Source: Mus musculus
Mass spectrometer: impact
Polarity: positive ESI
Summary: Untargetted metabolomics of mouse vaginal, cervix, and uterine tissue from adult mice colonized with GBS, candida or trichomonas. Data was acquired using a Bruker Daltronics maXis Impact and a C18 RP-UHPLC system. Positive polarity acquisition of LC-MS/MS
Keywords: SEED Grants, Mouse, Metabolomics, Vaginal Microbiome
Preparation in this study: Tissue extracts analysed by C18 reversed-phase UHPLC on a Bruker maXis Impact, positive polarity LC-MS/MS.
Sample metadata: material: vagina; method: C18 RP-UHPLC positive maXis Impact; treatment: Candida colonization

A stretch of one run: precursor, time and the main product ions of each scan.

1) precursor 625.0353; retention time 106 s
540.0060 10
622.0293 100
623.0312 18

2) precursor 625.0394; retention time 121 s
540.0059 10
622.0292 100
623.0322 18

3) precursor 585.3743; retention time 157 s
102.0909 33
123.1185 10
128.1102 4
184.1692 7
202.1082 39
203.1117 8
284.1872 13
302.1956 5
385.2709 12
402.2139 8
558.0095 11
585.3739 100

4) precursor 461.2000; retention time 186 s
129.1058 2
246.1391 2
459.1842 25
461.2003 100

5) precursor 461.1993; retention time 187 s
459.1835 39
461.1996 100

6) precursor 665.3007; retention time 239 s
120.0837 6
129.1033 6
245.0931 6
622.0303 29
623.0242 4
663.2791 7
665.2965 100

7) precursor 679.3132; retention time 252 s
86.0986 4
120.0818 7
129.1025 8
677.2916 4
679.3140 100

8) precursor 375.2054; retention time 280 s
134.0580 3
135.0662 10
232.1168 2
331.2147 4
373.1848 6
375.2043 100

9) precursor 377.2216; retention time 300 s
285.1367 4
331.2160 5
375.2068 11
377.2200 100

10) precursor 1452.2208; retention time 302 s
120.0815 23
129.1039 12
155.0719 7
169.0978 8
213.0907 7
258.1462 100
259.1504 7
355.1250 10
385.1339 16
426.2327 33
427.2405 8
549.1855 11
554.3300 17
567.2051 73
568.2086 19
569.2149 7
586.2946 8
683.3723 12
698.2480 23
812.4201 19
826.3032 9
827.3096 7
913.3218 7
925.4924 11
1039.5332 18
1040.5431 11
1170.5803 17
1171.5959 8

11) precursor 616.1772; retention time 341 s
393.9727 1
475.9980 1
477.9905 2
498.1561 2
540.0063 3
555.1708 2
557.1638 27
558.0137 2
558.1685 8
559.1689 2
614.1779 7
616.1775 100

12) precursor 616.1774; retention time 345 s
555.1672 2
557.1635 28
558.1664 11
559.1697 2
614.1799 6
616.1774 100

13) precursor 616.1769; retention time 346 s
555.1697 2
557.1638 34
558.1666 12
559.1695 2
614.1810 7
616.1779 100

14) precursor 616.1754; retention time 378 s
184.0732 2
331.9514 3
393.9678 4
415.9723 3
455.9845 3
475.9949 5
477.9910 8
540.0021 17
557.1638 23
558.0192 4
558.1694 12
614.1803 5
616.1769 100

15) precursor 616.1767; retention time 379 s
104.1050 3
269.9318 3
331.9502 3
393.9686 5
413.9851 3
415.9695 3
455.9827 4
477.9860 4
540.0064 13
557.1622 19
558.0173 4
558.1674 8
559.1650 3
572.1536 2
614.1618 4
616.1766 100

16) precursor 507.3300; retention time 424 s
120.9679 2
142.0611 2
155.0681 1
200.1038 1
381.1902 1
421.2283 1
461.2637 2
462.2662 2
504.3165 1
507.3300 100

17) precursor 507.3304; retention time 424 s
195.0006 1
243.1195 1
342.3057 1
421.2210 2
461.2629 4
462.2737 2
505.2828 1
507.3297 100

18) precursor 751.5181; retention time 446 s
184.0743 10
185.0830 2
341.3076 2
751.5202 100

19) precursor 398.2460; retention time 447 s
115.9635 3
398.2457 100

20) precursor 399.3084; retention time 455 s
175.0153 4
231.0785 2
311.2957 3
339.2231 1
395.9745 1
399.3084 100

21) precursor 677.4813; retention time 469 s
184.0732 11
373.2111 2
677.4808 100

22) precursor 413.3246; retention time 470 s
119.0856 4
311.2975 9
312.2993 3
313.2076 4
331.2169 5
367.1971 15
368.2032 9
411.2513 6
413.3246 100

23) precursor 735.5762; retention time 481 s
184.0735 63
185.0786 5
379.2819 100
380.2859 19

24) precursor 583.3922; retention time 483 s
581.3604 3
583.3925 100

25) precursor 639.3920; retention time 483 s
184.0717 5
210.0851 4
365.1960 4
473.1811 6
637.3779 20
639.3934 100

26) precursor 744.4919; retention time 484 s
184.0736 100
185.0786 5
605.5574 9
741.4674 6
744.4974 45

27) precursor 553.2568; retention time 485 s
419.1763 5
553.2568 100

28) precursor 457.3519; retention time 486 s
85.0294 18
457.3505 100

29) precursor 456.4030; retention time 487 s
85.0295 55
144.1035 12
397.3301 20
456.4029 100

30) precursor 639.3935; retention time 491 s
184.0729 5
581.2432 11
637.3231 5
637.3735 13
639.3929 100

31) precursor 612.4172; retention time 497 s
135.0485 6
184.0756 7
301.2123 75
339.2872 24
340.2887 11
553.3632 5
557.1820 5
609.4111 6
612.4178 100

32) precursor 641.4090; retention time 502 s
134.0594 1
184.0725 2
301.2094 4
311.2907 1
365.2950 1
382.2776 2
638.3928 3
639.3243 1
639.3943 21
641.4083 100

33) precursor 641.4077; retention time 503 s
184.0740 1
301.2105 5
365.3028 2
638.3796 3
639.3943 19
641.4069 100

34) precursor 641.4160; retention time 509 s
184.0753 2
556.3629 2
638.3805 2
638.4346 2
639.3945 19
641.4231 100

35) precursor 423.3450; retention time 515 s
146.9838 6
155.0095 7
184.8940 7
242.2804 4
380.3838 6
421.2300 11
423.3458 100

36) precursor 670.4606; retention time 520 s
117.0907 4
184.0748 6
264.9305 5
667.4183 6
670.4547 100

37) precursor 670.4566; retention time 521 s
184.0745 5
226.9529 4
265.9636 4
670.4573 100

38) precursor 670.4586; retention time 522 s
157.1022 2
184.0747 3
283.2617 2
311.2942 2
389.2532 2
465.2310 2
670.4561 100

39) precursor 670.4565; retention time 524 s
117.0893 1
184.0724 5
233.1776 1
311.2965 2
670.4563 100

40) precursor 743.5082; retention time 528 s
184.0734 100
200.9536 5
226.9504 11
265.9639 5
601.5110 7
605.5466 8
743.5051 91

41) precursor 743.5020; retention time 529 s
184.0736 100
226.9511 4
336.9242 4
601.5122 4
605.5620 5
743.5003 67

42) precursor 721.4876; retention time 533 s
184.0739 81
226.9491 14
686.4517 6
718.5906 6
719.4852 6
721.4914 100

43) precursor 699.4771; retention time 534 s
158.9614 3
184.0730 6
226.9510 9
311.2921 7
329.2439 3
699.4769 100

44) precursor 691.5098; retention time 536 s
175.1352 1
339.2969 1
353.2314 3
354.2334 1
389.2520 1
409.2548 3
447.2894 1
505.3357 1
533.3795 1
563.3633 1
688.4048 1
688.4807 3
688.7940 1
689.1108 1
689.4969 7
691.5089 100

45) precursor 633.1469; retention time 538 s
90.9766 8
149.0474 5
158.9613 10
223.0639 14
224.0663 9
225.0559 5
226.9516 21
285.0078 12
286.0135 7
287.0091 11
299.0641 19
300.0598 6
301.0593 8
329.2414 10
355.0687 10
356.0656 7
357.0695 16
358.0683 6
361.0181 7
373.0932 7
630.0814 43
630.4112 33
630.7441 12
631.4593 5
633.1501 100

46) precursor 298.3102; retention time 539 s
85.1032 3
184.8892 11
298.3102 100

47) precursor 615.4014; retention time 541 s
329.2399 7
615.4005 100

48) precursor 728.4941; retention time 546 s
120.9660 2
184.0741 16
226.9480 6
252.8727 3
320.8607 5
339.2888 8
388.8572 3
725.4738 3
725.5055 3
728.4938 100

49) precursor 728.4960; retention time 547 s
184.0719 19
252.8772 3
277.2213 2
320.8691 3
339.2888 6
389.2472 2
392.2967 2
505.3460 2
627.5283 3
728.4951 100

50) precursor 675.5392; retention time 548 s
125.0021 4
184.0726 100
185.0728 4
226.9521 5
338.3402 5

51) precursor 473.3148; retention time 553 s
184.8889 4
249.0652 15
305.1287 40
306.1339 8
361.1915 100
362.1922 18
417.2527 14
